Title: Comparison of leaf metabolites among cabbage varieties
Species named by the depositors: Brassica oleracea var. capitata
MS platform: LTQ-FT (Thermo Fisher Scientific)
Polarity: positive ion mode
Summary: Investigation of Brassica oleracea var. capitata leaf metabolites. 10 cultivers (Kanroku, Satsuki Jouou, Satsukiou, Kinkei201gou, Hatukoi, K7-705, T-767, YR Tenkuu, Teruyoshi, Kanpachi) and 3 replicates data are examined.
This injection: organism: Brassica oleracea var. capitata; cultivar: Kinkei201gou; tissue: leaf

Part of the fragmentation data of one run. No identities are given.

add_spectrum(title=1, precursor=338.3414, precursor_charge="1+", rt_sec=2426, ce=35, msms=[(149.1882,6),(163.1653,5),(177.0795,5),(198.1976,5),(226.2838,8),(240.2895,5),(268.2759,6),(282.3142,4),(321.2411,100)])

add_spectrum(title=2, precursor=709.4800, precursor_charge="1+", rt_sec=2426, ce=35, msms=[(523.4648,5),(596.8761,19),(597.6255,100),(611.6862,7),(691.3356,10)])

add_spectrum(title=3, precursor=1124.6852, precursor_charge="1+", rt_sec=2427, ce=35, msms=[(994.5765,6),(995.6564,6),(1065.6670,100),(1066.6163,94),(1105.7075,22),(1106.6733,27)])

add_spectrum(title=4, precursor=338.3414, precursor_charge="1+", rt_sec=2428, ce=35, msms=[(135.1791,4),(163.1724,6),(198.2266,5),(226.2191,8),(240.2050,6),(254.2224,6),(282.3188,6),(303.2818,71),(321.2275,100)])

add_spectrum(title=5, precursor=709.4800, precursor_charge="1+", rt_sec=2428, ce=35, msms=[(597.5269,100)])

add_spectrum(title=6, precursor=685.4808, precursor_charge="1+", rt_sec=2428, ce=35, msms=[(261.2816,40),(405.1578,33),(425.2880,27),(473.1072,41),(509.8640,26),(573.3513,55),(587.4247,98),(605.6835,100),(652.2999,36),(667.3796,57)])

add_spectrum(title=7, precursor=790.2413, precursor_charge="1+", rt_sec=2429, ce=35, msms=[(308.0494,40),(375.9725,100),(553.9747,12)])

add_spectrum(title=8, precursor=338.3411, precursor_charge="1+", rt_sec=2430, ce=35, msms=[(149.1212,6),(163.2123,5),(170.1774,4),(198.2169,5),(226.2026,6),(254.2876,5),(268.2433,6),(303.3382,71),(321.3209,100)])

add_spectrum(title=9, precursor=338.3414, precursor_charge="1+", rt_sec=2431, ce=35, msms=[(135.1535,5),(149.1158,7),(198.2274,5),(212.2104,6),(226.1965,7),(254.2506,5),(268.2198,7),(282.3331,5),(303.2978,70),(321.3256,100)])

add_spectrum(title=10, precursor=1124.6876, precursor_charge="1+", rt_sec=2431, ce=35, msms=[(994.5824,6),(995.6831,8),(1065.6816,73),(1066.6494,100),(1096.6537,5),(1105.6514,15),(1106.6240,27)])

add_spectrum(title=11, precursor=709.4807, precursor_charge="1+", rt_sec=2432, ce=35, msms=[(597.3930,100)])

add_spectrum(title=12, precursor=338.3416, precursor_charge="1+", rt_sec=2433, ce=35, msms=[(149.1923,5),(163.1565,5),(212.2230,6),(303.3496,70),(321.2444,100)])

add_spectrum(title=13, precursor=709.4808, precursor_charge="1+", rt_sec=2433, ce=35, msms=[(596.7779,12),(597.4827,100),(691.3669,4)])

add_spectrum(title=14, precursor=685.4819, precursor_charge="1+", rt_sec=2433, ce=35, msms=[(317.3748,46),(331.1106,33),(425.6889,24),(473.5399,26),(477.7862,40),(573.0319,61),(573.6727,88),(587.3723,100),(605.5991,25),(667.1299,40)])

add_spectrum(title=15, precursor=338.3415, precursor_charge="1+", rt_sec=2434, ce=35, msms=[(177.1819,4),(205.2130,4),(226.2023,5),(254.3021,5),(268.3315,6),(303.3478,66),(321.2292,100)])

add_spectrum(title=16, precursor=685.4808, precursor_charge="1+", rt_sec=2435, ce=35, msms=[(317.2994,15),(405.0123,14),(477.9685,20),(521.4060,45),(556.1735,9),(573.4654,100),(587.3317,15),(605.5077,11),(626.3759,28),(667.5308,15)])

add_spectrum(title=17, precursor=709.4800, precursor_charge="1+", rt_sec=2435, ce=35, msms=[(596.8185,12),(597.5034,100),(611.5068,4)])

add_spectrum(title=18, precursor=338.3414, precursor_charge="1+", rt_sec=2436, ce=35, msms=[(177.1765,4),(212.2604,5),(240.2640,7),(254.2770,7),(268.3141,5),(282.3411,5),(303.3188,68),(321.2723,100)])

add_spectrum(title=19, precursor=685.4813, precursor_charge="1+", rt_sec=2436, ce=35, msms=[(243.1004,8),(279.0749,7),(317.3798,24),(488.2948,7),(500.5551,9),(573.4741,100),(587.3253,19),(605.9670,18),(627.2473,10),(667.3841,25)])

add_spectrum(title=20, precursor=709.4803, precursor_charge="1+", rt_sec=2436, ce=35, msms=[(579.4825,4),(595.8431,6),(596.9739,45),(597.5999,100),(691.4710,4)])

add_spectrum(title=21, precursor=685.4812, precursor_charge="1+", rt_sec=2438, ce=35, msms=[(317.3558,48),(423.1146,22),(426.4218,30),(429.2633,33),(469.2808,56),(573.4615,100),(587.5248,54),(605.4688,28),(627.6262,24),(639.0439,22)])

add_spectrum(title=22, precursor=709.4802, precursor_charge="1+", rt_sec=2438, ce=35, msms=[(597.3934,100)])

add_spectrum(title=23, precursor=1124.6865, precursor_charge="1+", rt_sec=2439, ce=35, msms=[(994.6001,6),(995.6145,7),(1038.6582,4),(1065.7026,85),(1066.6451,100),(1105.6689,19),(1106.6570,25)])

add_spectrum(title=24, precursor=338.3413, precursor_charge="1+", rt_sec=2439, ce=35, msms=[(135.1628,5),(198.1941,4),(226.2551,5),(240.2533,9),(268.2862,7),(282.2752,5),(303.3332,72),(321.2188,100)])

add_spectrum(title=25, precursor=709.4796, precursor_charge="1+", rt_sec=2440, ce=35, msms=[(597.4564,100)])

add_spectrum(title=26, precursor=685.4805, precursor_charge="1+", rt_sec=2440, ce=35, msms=[(317.1583,81),(335.3317,19),(394.2427,20),(429.0645,17),(497.2216,27),(573.4329,100),(587.4747,87),(591.5209,18),(605.8757,38),(667.5319,50)])

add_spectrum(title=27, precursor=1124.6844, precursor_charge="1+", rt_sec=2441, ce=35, msms=[(994.6362,7),(995.6195,7),(1065.6641,100),(1066.6589,90),(1105.6895,23),(1106.6356,23)])

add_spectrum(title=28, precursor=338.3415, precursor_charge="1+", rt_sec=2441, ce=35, msms=[(149.1951,8),(177.1887,5),(212.2363,4),(226.1562,6),(303.3143,66),(321.2527,100)])

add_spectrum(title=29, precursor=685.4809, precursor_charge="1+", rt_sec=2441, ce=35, msms=[(317.3375,57),(333.1290,11),(335.1684,15),(345.9702,9),(356.3279,12),(573.5438,100),(587.3793,63),(605.5609,21),(653.2710,12),(667.9437,10)])

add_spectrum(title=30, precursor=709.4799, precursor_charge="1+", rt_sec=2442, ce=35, msms=[(596.9072,20),(597.5856,100),(611.4059,6),(691.4251,5)])

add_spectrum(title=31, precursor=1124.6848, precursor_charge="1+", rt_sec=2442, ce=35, msms=[(994.5950,5),(995.6259,7),(1065.6206,56),(1066.6394,100),(1105.6342,14),(1106.6333,26)])

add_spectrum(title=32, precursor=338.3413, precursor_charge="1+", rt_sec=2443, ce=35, msms=[(184.1916,4),(212.2419,5),(226.2645,7),(254.3032,6),(268.2116,5),(282.2557,4),(303.3105,69),(321.3246,100)])

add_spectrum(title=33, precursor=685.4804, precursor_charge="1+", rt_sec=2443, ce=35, msms=[(317.2937,24),(382.2021,9),(405.1839,11),(406.9247,11),(441.2192,11),(451.7195,10),(473.4173,19),(573.4526,100),(587.3691,16),(667.1487,13)])

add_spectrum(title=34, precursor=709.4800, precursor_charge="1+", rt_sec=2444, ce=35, msms=[(597.4339,100),(691.5202,4)])

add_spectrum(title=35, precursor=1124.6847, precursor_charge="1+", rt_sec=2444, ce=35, msms=[(994.5790,8),(995.6023,6),(1038.7380,4),(1065.6934,99),(1066.6276,100),(1105.6830,23),(1106.6704,25)])

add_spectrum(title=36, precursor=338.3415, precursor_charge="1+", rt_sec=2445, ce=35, msms=[(135.1536,5),(163.1787,5),(177.2266,4),(184.2183,4),(205.1861,4),(226.2058,6),(240.2763,5),(268.2632,6),(303.3253,71),(321.2300,100)])

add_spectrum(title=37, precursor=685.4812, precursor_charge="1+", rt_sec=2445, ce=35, msms=[(211.9721,64),(317.2454,57),(429.3431,23),(524.4772,20),(573.4789,100),(580.2506,33),(642.4823,22),(650.0490,34),(667.5061,47),(668.8450,34)])

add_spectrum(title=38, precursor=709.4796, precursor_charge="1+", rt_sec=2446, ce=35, msms=[(596.6201,23),(597.5977,100)])

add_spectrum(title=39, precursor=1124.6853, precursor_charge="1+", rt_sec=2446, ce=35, msms=[(994.5797,7),(995.6266,6),(1065.6589,100),(1066.6594,98),(1105.6647,24),(1106.6534,22)])

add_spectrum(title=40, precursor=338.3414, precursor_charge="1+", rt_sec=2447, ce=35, msms=[(163.1806,5),(177.1632,5),(198.1786,4),(226.1975,7),(254.2784,7),(268.2239,6),(303.3714,67),(321.3310,100)])

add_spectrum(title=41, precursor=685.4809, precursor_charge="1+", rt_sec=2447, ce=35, msms=[(317.1998,49),(373.4119,16),(428.9966,16),(441.0926,13),(573.3331,75),(587.3876,100),(635.2912,19),(649.9188,17),(653.4720,17),(667.8217,18)])

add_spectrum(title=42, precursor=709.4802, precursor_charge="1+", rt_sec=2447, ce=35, msms=[(596.6764,13),(597.4739,100),(611.2282,4)])

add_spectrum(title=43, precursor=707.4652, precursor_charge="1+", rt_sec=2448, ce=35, msms=[(539.5641,4),(573.6901,5),(595.4761,100),(613.4716,4),(689.5073,6)])

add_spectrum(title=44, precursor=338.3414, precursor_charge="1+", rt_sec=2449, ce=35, msms=[(135.1812,4),(149.1735,8),(191.2031,4),(226.2408,6),(240.2928,7),(254.1801,7),(268.2413,6),(303.3132,73),(321.2864,100)])

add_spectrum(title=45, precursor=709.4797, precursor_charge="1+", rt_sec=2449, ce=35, msms=[(596.6660,13),(597.5696,100),(691.3156,4)])

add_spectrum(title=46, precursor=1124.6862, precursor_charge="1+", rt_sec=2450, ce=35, msms=[(995.5325,7),(1065.6368,61),(1066.6274,100),(1096.5907,5),(1105.7581,15),(1106.6450,22)])

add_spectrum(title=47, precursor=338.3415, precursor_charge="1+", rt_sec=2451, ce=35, msms=[(198.1441,5),(226.2667,6),(254.3138,7),(282.3055,6),(321.3006,100)])

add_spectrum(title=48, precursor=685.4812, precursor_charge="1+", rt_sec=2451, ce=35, msms=[(261.2137,24),(317.3311,69),(405.2019,14),(415.4374,11),(429.8703,22),(496.7089,17),(573.3981,100),(587.1184,92),(587.9726,14),(667.3362,25)])

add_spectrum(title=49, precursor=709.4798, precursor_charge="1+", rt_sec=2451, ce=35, msms=[(596.3500,13),(597.4675,100),(691.3872,5)])

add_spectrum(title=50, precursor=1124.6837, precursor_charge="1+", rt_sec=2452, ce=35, msms=[(994.6274,8),(995.6471,7),(1065.6707,96),(1066.6658,100),(1105.6625,21),(1106.6472,25)])

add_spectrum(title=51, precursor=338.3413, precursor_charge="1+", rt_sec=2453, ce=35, msms=[(184.2057,5),(191.2027,4),(198.2064,5),(212.2585,6),(240.1935,9),(254.2123,6),(268.3225,7),(303.3682,76),(321.2816,100)])

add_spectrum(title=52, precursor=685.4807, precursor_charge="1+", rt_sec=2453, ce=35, msms=[(317.2928,28),(423.2036,31),(441.0511,28),(573.5406,100),(586.7094,44),(587.6359,38),(591.7557,18),(625.4557,20),(652.8304,15),(667.1021,68)])

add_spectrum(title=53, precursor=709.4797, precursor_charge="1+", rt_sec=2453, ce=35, msms=[(596.6749,10),(597.4982,100)])

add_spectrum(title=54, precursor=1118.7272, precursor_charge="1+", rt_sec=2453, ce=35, msms=[(922.4866,57),(962.8477,39),(1100.2683,100)])

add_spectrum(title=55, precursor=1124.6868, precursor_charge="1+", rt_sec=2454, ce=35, msms=[(994.5585,6),(995.6028,7),(1065.6357,68),(1066.6277,100),(1105.7969,19),(1106.6692,21)])

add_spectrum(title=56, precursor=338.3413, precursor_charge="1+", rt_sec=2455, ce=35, msms=[(135.1222,4),(149.1516,5),(212.1809,6),(240.3007,7),(268.3379,7),(282.3262,7),(303.2958,67),(321.2641,100)])

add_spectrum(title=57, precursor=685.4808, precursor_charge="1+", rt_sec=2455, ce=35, msms=[(317.3468,37),(415.4529,16),(485.3098,12),(573.4507,100),(587.4462,68),(591.5062,15),(611.1344,13),(625.4796,13),(656.5106,15),(667.2651,21)])

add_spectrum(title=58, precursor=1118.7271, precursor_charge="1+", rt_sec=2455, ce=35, msms=[(393.2708,55),(488.1835,27),(501.5593,29),(763.3734,20),(794.8226,50),(877.9033,56),(929.2438,67),(1061.0031,100),(1075.5980,52),(1091.5621,77)])

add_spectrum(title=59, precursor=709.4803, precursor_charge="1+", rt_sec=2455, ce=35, msms=[(596.7365,14),(597.5724,100)])

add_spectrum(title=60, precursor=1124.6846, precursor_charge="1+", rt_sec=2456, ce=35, msms=[(994.6241,8),(995.6448,6),(1065.6981,100),(1066.6406,82),(1105.6536,24),(1106.6702,20)])

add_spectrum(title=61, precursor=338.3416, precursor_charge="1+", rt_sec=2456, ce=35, msms=[(149.1428,6),(212.2378,4),(268.3049,6),(303.3492,62),(321.2460,100)])

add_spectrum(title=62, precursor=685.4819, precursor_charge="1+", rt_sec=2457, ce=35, msms=[(333.3983,12),(348.9659,19),(397.0888,10),(405.0662,15),(415.0331,7),(473.2797,7),(522.8078,12),(573.4677,100),(649.3806,7),(667.5201,37)])

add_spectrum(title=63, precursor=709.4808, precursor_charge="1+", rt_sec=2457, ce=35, msms=[(596.8333,17),(597.5153,100),(691.2990,5)])

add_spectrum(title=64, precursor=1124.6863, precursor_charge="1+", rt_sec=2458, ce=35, msms=[(994.5730,7),(995.6517,5),(1065.6649,99),(1066.6426,100),(1105.6224,21),(1106.6019,26)])

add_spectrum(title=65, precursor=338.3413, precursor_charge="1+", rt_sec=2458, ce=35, msms=[(163.1375,5),(212.1603,7),(226.2505,7),(240.2563,7),(254.3083,6),(268.2174,8),(282.3421,5),(321.2390,100)])

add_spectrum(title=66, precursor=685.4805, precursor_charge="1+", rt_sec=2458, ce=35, msms=[(317.1735,55),(345.2914,17),(346.9832,19),(423.1738,31),(425.2943,22),(499.3718,27),(503.2595,21),(573.4065,100),(587.5867,24),(667.4030,34)])

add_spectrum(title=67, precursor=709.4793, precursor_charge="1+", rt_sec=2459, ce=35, msms=[(596.7314,18),(597.5595,100),(611.4600,4)])

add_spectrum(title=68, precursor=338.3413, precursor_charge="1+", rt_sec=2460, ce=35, msms=[(177.2260,6),(198.2328,4),(212.2315,5),(226.2785,6),(240.2300,8),(254.3111,7),(268.2713,5),(282.2614,5),(303.3130,68),(321.2617,100)])

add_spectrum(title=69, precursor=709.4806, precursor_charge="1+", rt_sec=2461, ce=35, msms=[(597.4762,100),(691.4884,6)])

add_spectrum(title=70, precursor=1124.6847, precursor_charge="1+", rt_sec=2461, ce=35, msms=[(994.5659,5),(995.6116,7),(1065.6602,60),(1066.6315,100),(1105.6606,12),(1106.5972,23)])

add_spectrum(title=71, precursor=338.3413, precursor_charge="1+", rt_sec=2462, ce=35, msms=[(135.1545,4),(163.1421,6),(212.2380,6),(226.2415,7),(254.1813,5),(268.3041,7),(282.3059,5),(303.3176,77),(321.2250,100)])

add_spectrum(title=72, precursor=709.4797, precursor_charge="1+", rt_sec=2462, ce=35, msms=[(596.5139,13),(597.4953,100)])

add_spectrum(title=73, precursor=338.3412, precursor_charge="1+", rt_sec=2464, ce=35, msms=[(240.2594,7),(282.2253,5),(303.2757,71),(321.2737,100)])

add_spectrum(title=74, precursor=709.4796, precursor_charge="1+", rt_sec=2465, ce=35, msms=[(596.5883,9),(597.5378,100)])

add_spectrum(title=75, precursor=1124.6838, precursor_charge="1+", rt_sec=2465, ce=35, msms=[(994.5890,8),(995.6115,8),(1065.6721,86),(1066.6382,100),(1096.7533,4),(1105.6211,19),(1106.6228,26)])

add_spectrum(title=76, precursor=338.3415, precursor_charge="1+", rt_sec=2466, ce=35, msms=[(149.1702,5),(163.1270,6),(198.2323,4),(212.2407,6),(226.2007,6),(240.2716,8),(268.2573,5),(282.3230,5),(303.3696,65),(321.3058,100)])

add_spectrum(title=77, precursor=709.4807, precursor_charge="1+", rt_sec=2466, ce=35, msms=[(596.9661,33),(597.6400,100)])

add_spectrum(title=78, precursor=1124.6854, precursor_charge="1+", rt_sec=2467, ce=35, msms=[(994.5930,7),(995.7041,6),(1065.6760,80),(1066.6628,100),(1105.6284,18),(1106.6199,26)])

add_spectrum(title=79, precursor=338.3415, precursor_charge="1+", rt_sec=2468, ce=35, msms=[(149.1659,7),(184.1820,5),(212.2108,4),(226.2769,6),(240.2477,8),(254.2135,7),(268.3079,6),(282.2994,6),(303.3288,78),(321.3317,100)])

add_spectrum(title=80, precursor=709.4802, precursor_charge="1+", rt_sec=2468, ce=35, msms=[(597.0436,25),(597.6569,100),(611.4842,4),(691.3546,4)])

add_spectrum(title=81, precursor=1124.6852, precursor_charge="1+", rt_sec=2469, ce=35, msms=[(994.5406,8),(995.5875,6),(1065.7046,100),(1066.6407,82),(1105.6904,22),(1106.6550,20)])

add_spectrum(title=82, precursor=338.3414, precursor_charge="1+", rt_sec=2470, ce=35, msms=[(149.1661,6),(184.1968,5),(198.1927,5),(212.2181,5),(240.2438,6),(254.1779,7),(268.2447,6),(282.2299,4),(321.2497,100)])

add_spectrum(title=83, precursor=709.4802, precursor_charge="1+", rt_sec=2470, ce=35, msms=[(596.9482,33),(597.5494,100),(611.5057,4)])

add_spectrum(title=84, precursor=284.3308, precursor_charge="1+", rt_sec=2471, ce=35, msms=[(83.0253,18),(204.2002,54),(224.8396,62),(242.1508,100),(242.8124,22),(246.0390,91),(253.1902,18),(266.2669,61),(267.1572,28),(275.1722,46)])

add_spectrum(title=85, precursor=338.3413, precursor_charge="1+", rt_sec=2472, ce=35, msms=[(177.1628,5),(198.2127,5),(212.2423,5),(226.2853,6),(240.2798,7),(254.3206,7),(268.3167,7),(303.3173,79),(320.7102,10),(321.3887,100)])

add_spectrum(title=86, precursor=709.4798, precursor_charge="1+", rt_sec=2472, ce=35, msms=[(596.9281,18),(597.6085,100),(611.5688,4),(691.3777,5)])

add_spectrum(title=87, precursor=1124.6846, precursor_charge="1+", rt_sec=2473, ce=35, msms=[(994.6862,7),(995.7024,7),(1065.7025,77),(1066.6548,100),(1095.6936,4),(1105.6531,17),(1106.6509,26)])

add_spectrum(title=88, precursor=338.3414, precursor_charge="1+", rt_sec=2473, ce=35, msms=[(170.2068,4),(177.1397,5),(184.1235,6),(226.2516,8),(240.2548,8),(254.2072,7),(268.2781,9),(282.3461,5),(303.3696,80),(321.2404,100)])

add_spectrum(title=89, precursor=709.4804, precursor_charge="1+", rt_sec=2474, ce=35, msms=[(596.9149,18),(597.6276,100)])

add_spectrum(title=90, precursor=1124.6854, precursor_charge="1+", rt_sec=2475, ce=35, msms=[(994.5902,4),(995.6536,7),(1065.6626,53),(1066.6533,100),(1105.6234,11),(1106.6831,24)])

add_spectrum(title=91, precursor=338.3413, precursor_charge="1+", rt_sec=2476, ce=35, msms=[(135.1032,5),(149.1837,5),(191.1036,5),(212.2416,5),(226.2382,6),(240.2711,6),(254.3159,8),(282.3219,5),(303.3213,73),(321.2570,100)])

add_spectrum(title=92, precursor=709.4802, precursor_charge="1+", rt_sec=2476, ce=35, msms=[(596.4167,9),(597.4772,100),(691.4819,6)])

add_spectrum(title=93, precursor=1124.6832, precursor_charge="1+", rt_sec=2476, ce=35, msms=[(994.5986,7),(995.5507,6),(1038.6462,4),(1065.6582,79),(1066.6526,100),(1105.6615,17),(1106.6321,24)])

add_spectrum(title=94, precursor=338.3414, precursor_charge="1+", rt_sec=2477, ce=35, msms=[(121.1567,4),(177.2083,5),(184.2059,6),(226.2183,6),(282.3312,4),(303.3566,72),(321.2598,100)])

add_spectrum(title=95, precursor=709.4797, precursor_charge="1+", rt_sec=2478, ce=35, msms=[(597.4202,100)])

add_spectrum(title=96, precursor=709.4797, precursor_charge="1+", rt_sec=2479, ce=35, msms=[(596.9766,22),(597.6006,100),(691.1829,4)])

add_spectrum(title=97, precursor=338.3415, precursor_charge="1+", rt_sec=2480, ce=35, msms=[(135.0944,5),(177.1754,5),(226.2229,6),(240.2988,6),(254.2931,7),(268.2218,6),(282.2452,5),(303.3571,67),(320.7104,5),(321.3931,100)])

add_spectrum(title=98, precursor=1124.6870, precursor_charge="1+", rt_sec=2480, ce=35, msms=[(994.6062,7),(995.6440,5),(1065.6835,100),(1066.6621,82),(1105.6465,25),(1106.6600,20)])

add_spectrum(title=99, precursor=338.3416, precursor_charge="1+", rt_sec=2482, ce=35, msms=[(135.1787,6),(149.1797,7),(163.1204,6),(177.1490,5),(212.2200,5),(226.2069,7),(254.2925,6),(268.2885,6),(282.3073,5),(321.2835,100)])

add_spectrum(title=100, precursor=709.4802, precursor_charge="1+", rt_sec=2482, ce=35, msms=[(596.3575,5),(597.4691,100)])
